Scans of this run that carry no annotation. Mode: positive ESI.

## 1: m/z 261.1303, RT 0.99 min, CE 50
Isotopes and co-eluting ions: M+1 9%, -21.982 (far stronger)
  69.9088;9
  77.9365;9
  131.0236;9
  190.8954;10
  249.9723;8
  261.1329;100

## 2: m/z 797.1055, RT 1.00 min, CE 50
  400.1635;27
  414.2780;19
  445.2091;24
  449.2469;23
  467.1888;32
  476.2586;23
  524.2488;37
  527.7983;28
  538.2216;34
  553.3087;40
  554.2957;20
  555.2826;17
  593.3176;18
  600.2955;21
  637.3329;26
  654.3566;75
  655.3604;39
  656.3564;25
  664.3625;21
  693.3843;28
  700.3811;25
  701.4150;22
  735.3935;19
  749.4233;29
  767.4399;100
  768.4479;50
  772.4412;25
  777.4133;24

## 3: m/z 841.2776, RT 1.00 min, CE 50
  400.1645;20
  407.2344;22
  424.1945;16
  445.2147;17
  467.1887;31
  535.3052;17
  538.2247;27
  546.2604;20
  553.3076;42
  554.2914;23
  610.2962;17
  654.3644;100
  655.3561;27
  749.4424;39
  757.4039;23
  767.4401;87
  768.4443;28
  772.4211;30
  774.4346;20

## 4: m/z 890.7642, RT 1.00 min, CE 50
  400.1609;32
  412.2168;33
  431.6544;23
  441.1958;45
  452.2578;26
  466.2787;36
  467.1892;33
  497.2134;34
  513.2677;34
  528.2450;42
  538.2256;47
  553.3026;47
  554.2908;32
  559.2796;28
  595.3433;31
  654.3605;100
  655.3631;59
  676.3790;31
  714.3523;34
  728.4011;37
  728.9166;38
  736.3882;36
  749.4384;57
  763.4116;35
  767.4399;97
  768.4503;53
  772.4155;35
  820.4865;69
  821.4859;34

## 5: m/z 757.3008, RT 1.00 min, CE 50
  654.3593;100
  660.5483;52
  731.8247;53

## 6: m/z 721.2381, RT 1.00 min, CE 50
  465.1570;91
  535.4294;100

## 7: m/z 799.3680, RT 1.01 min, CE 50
  799.2202;100
  799.6860;54
  1434.6572;63
  1464.6593;57

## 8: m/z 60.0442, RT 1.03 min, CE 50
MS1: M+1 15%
  42.0337;2
  43.0178;36
  60.0443;100

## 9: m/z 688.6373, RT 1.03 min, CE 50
  84.0805;99
  94.9264;81
  115.9976;100
  261.9523;88
  294.0530;88

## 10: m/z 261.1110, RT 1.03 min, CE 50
  53.9966;83
  103.0101;93
  124.9640;100
  168.1678;88
  190.1337;96
  212.1543;84

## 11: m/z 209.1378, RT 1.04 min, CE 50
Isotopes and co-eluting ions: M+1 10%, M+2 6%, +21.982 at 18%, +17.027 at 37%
  59.0493;100

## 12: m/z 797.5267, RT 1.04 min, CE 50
  608.1210;84
  795.1062;100

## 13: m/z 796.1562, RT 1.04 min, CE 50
  84.0806;65
  86.0963;38
  110.0711;100
  120.0807;35
  129.1023;40
  133.8740;28
  281.8461;33
  348.3575;31

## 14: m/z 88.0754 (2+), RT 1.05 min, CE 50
  40.4313;6
  43.0178;23
  48.7407;6
  65.9401;7
  70.0650;55
  73.9212;6
  78.1977;7
  88.0756;100
  101.4061;7
  147.9421;6

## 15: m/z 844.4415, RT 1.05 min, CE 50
  994.4042;71
  1585.8300;87
  2733.9309;100
  2852.8418;79

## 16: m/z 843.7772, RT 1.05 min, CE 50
  110.0715;100
  183.8888;62
  228.4372;75
  246.1087;58
  277.3801;66

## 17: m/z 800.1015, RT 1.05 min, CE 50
  93.8041;100
  96.7940;90
  110.0719;82
  205.4279;90
  376.8304;96
  656.6039;98

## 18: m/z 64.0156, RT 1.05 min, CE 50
  41.6523;93
  43.1929;100
  48.9759;73

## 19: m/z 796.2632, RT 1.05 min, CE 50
  86.0514;52
  110.0712;100
  225.0551;55
  476.7032;68

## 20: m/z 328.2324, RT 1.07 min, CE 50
  62.6978;81
  79.5053;88
  147.7225;100

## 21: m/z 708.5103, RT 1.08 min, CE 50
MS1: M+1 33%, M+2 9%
  149.9896;16
  251.0466;19
  327.0773;87
  349.3275;16
  383.1420;89
  439.2028;68
  490.0544;16
  495.2652;100
  551.3248;74
  607.3928;41

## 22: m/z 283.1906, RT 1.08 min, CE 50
  53.2104;31
  68.6893;40
  72.5969;35
  89.0599;100
  109.6640;35
  133.0856;34
  177.3457;37
  197.2055;36

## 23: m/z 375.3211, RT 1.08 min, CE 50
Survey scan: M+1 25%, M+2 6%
  66.0543;73
  74.9597;83
  83.9333;78
  89.8860;88
  90.8878;86
  103.0448;82
  114.8681;76
  128.9441;82
  200.1493;100

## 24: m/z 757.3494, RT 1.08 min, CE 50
  80.6191;89
  91.6664;97
  395.3106;100

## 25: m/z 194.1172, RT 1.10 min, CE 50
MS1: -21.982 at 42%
  58.0652;26
  107.0494;28
  135.0437;100
  194.1177;65

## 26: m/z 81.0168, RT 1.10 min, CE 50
  52.8965;3
  54.9126;3
  63.0064;9
  65.9934;21
  81.0169;100

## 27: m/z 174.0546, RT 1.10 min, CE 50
  57.2577;98
  65.1796;100
  99.9691;84
  113.9693;90
  148.2264;90

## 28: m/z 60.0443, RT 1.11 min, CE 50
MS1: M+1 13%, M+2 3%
  42.0337;2
  43.0178;36
  60.0443;100

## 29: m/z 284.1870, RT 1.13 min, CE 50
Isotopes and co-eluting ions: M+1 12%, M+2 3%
  63.2299;83
  139.7608;95
  191.2830;100
  210.2661;86

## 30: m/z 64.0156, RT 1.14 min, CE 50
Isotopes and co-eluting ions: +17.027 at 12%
  41.1696;91
  44.1935;83
  45.4687;82
  47.3926;88
  47.5279;76
  47.5959;78
  47.6178;83
  48.7970;86
  48.9200;81
  50.1633;81
  50.7603;100
  51.3466;90
  51.9186;85
  52.0524;72
  52.0850;87
  53.2871;93
  53.3724;81
  57.2763;85
  58.0734;81
  58.9583;77
  61.9127;77
  62.2715;87

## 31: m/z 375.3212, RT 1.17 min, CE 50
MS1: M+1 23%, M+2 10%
  51.6231;74
  54.5664;100
  179.6321;87
  220.6348;75
  347.3535;70

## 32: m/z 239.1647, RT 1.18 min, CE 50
  59.5610;14
  89.0594;100
  133.0862;18
  147.7464;14
  155.8857;14
  202.5845;14

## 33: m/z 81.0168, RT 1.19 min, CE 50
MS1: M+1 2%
  42.0337;4
  63.0063;11
  64.0140;3
  65.9935;24
  81.0169;100

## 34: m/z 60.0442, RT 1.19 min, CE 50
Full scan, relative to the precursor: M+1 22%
  42.0337;2
  43.0178;36
  60.0443;100

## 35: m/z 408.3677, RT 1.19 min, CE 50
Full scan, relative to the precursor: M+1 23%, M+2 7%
  61.9046;99
  283.2900;99
  293.1140;100
  293.1616;93
  384.2695;100

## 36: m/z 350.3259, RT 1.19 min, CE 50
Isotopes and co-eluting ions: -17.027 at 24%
  52.6984;86
  61.8544;81
  88.9025;100
  227.2193;88

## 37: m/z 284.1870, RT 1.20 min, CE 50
  58.5976;90
  65.8852;89
  69.0442;100

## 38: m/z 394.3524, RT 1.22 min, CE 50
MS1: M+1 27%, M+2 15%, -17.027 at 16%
  82.9436;85
  135.1137;91
  323.2596;100
  359.8325;83
  394.3520;97

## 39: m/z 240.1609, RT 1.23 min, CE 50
  73.6548;95
  89.0599;100

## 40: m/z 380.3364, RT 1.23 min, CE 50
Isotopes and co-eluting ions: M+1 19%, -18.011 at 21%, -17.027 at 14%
  59.2124;83
  59.7355;90
  89.9400;100
  130.1694;78
  157.0863;80
  333.5638;86

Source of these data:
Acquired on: Thermo Orbitrap Exploris 240
Run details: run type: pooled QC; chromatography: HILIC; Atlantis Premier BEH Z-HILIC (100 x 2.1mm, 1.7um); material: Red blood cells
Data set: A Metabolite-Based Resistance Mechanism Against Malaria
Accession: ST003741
